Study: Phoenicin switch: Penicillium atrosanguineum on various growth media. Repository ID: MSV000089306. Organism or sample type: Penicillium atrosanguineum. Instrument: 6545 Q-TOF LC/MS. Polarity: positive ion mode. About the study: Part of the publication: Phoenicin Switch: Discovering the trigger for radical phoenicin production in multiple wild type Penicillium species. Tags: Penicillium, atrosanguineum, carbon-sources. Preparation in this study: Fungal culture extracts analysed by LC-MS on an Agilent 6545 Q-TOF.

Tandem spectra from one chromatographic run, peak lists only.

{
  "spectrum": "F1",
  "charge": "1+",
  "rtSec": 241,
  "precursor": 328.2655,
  "mz": [75.0256, 117.0733, 286.2195, 57.0700, 242.2312, 76.0252, 230.0723],
  "relInt": [100, 27, 25, 4, 3, 2, 2]
}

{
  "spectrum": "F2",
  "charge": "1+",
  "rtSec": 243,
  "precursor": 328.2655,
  "mz": [328.2654, 117.0728, 75.0257, 286.2187, 242.2341, 76.0285, 118.0601, 212.1353, 118.0753, 282.1239],
  "relInt": [100, 70, 46, 33, 4, 2, 2, 2, 2, 1]
}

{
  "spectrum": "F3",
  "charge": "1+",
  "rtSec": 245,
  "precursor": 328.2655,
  "mz": [117.0723, 328.2675, 75.0255, 286.2210, 284.1646],
  "relInt": [100, 79, 50, 34, 3]
}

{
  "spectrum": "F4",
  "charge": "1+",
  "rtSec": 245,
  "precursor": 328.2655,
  "mz": [75.0255, 117.0729, 286.2188, 71.0849, 242.2302, 73.0271, 57.0693, 140.0304, 88.0580],
  "relInt": [100, 47, 30, 5, 4, 3, 2, 2, 2]
}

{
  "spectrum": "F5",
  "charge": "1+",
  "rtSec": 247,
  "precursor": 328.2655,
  "mz": [117.0726, 328.2662, 75.0256, 286.2181, 76.0283],
  "relInt": [100, 59, 40, 22, 2]
}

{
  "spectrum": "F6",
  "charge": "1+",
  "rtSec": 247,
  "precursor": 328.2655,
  "mz": [75.0257, 117.0737, 286.2188, 242.2287, 69.0682, 57.0690],
  "relInt": [100, 23, 16, 3, 2, 2]
}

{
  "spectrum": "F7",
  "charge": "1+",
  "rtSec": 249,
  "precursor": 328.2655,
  "mz": [328.2662, 117.0730, 75.0257, 286.2194, 174.9897, 118.0711],
  "relInt": [100, 97, 59, 26, 4, 3]
}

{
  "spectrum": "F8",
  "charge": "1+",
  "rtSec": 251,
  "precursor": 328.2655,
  "mz": [117.0726, 328.2658, 75.0256, 286.2186, 269.0197, 165.0711, 284.1563, 286.1775, 139.0749, 287.1443],
  "relInt": [100, 88, 46, 28, 6, 3, 2, 2, 2, 2]
}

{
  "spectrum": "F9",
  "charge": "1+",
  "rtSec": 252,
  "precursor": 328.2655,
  "mz": [117.0726, 328.2674, 75.0255, 286.2195, 282.8434, 76.0253, 275.1998],
  "relInt": [100, 59, 32, 23, 3, 2, 2]
}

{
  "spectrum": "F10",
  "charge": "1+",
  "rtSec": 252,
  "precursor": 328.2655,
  "mz": [75.0256, 286.2188, 117.0718, 57.0692, 242.2287],
  "relInt": [100, 22, 20, 6, 5]
}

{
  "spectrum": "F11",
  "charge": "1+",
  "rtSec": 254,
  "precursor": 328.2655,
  "mz": [117.0733, 328.2665, 75.0255, 286.2189, 103.0389, 160.0787],
  "relInt": [100, 69, 39, 20, 3, 2]
}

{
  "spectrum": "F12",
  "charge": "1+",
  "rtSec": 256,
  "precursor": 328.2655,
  "mz": [117.0726, 328.2671, 75.0257, 286.2180, 135.0831, 311.1820, 215.0703, 223.0548],
  "relInt": [100, 69, 31, 18, 4, 3, 2, 2]
}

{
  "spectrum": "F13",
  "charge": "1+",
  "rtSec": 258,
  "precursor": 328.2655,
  "mz": [117.0731, 328.2667, 75.0253, 286.2187, 175.1481, 281.8660],
  "relInt": [100, 71, 38, 26, 2, 2]
}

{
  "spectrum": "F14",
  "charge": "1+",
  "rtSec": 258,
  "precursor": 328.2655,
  "mz": [75.0256, 117.0728, 286.2192, 71.0856, 57.0690, 242.2270],
  "relInt": [100, 30, 26, 4, 3, 3]
}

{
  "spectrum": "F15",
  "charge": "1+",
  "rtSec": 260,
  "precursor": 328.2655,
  "mz": [75.0256, 117.0721, 286.2194, 242.2278, 57.0682],
  "relInt": [100, 25, 21, 5, 3]
}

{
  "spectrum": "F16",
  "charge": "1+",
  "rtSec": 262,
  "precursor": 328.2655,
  "mz": [75.0255, 117.0734, 286.2201, 242.2289, 71.0853],
  "relInt": [100, 26, 20, 4, 3]
}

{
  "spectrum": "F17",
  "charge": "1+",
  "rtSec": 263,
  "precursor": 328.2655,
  "mz": [117.0726, 328.2653, 75.0254, 286.2181, 71.0846, 76.0386, 98.9814, 117.8495],
  "relInt": [100, 74, 53, 24, 5, 3, 3, 2]
}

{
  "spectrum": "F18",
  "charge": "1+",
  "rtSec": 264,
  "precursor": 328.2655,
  "mz": [75.0254, 117.0720, 286.2197, 57.0690, 242.2289],
  "relInt": [100, 20, 13, 4, 3]
}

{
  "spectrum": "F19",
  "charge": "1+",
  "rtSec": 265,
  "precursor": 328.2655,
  "mz": [117.0728, 328.2670, 75.0254, 286.2198, 57.0682, 118.0722],
  "relInt": [100, 86, 45, 18, 4, 3]
}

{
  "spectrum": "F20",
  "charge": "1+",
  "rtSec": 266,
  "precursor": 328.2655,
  "mz": [75.0256, 117.0723, 286.2194, 46.9941, 71.0850, 177.0897, 259.1295, 242.2286],
  "relInt": [100, 33, 24, 5, 4, 3, 3, 2]
}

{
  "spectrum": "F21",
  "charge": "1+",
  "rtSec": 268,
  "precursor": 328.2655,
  "mz": [75.0256, 286.2187, 117.0729, 242.2283],
  "relInt": [100, 23, 18, 4]
}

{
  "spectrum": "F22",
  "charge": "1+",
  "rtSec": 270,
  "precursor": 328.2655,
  "mz": [117.0726, 328.2665, 75.0260, 286.2190, 121.0643, 144.0751, 118.0824, 282.1461, 242.2325, 286.0238],
  "relInt": [100, 78, 56, 33, 3, 3, 3, 2, 2, 2]
}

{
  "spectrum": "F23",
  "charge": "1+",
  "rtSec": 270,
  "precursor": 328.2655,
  "mz": [75.0255, 117.0720, 286.2189, 76.0286, 43.0541, 242.2303, 46.9952],
  "relInt": [100, 23, 20, 3, 3, 3, 2]
}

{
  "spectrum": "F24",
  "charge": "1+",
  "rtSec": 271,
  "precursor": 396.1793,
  "mz": [396.1771, 270.9859, 201.0904, 222.0771, 119.0466, 196.0954, 334.1425, 173.0960, 350.1688, 232.1001],
  "relInt": [100, 35, 22, 20, 20, 18, 12, 9, 8, 6]
}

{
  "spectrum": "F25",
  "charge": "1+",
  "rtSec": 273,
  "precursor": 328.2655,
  "mz": [75.0256, 286.2205, 117.0734, 242.2261],
  "relInt": [100, 23, 23, 3]
}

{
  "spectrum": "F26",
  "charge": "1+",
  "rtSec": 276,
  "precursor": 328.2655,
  "mz": [75.0255, 117.0732, 286.2191, 242.2304],
  "relInt": [100, 27, 26, 4]
}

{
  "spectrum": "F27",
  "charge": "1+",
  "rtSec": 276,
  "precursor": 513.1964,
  "mz": [192.0658, 433.1868, 477.1732, 415.1764, 242.1275, 286.1195, 495.2151, 300.1304, 197.1082, 299.1254],
  "relInt": [100, 90, 33, 25, 20, 17, 11, 9, 9, 8]
}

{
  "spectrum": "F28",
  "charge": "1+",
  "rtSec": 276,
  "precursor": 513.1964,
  "mz": [192.0655, 213.1021, 197.1068, 242.1265, 174.0540, 287.1009, 432.1788, 156.0827, 245.1048, 120.0469],
  "relInt": [100, 27, 23, 19, 18, 18, 9, 8, 8, 7]
}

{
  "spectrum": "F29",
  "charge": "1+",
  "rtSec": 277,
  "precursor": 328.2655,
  "mz": [117.0739, 328.2670, 75.0258, 286.2190, 226.1005, 214.9182],
  "relInt": [100, 90, 56, 24, 3, 2]
}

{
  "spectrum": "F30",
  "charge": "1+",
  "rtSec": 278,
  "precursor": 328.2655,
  "mz": [117.0725, 328.2675, 75.0256, 286.2184],
  "relInt": [100, 84, 66, 28]
}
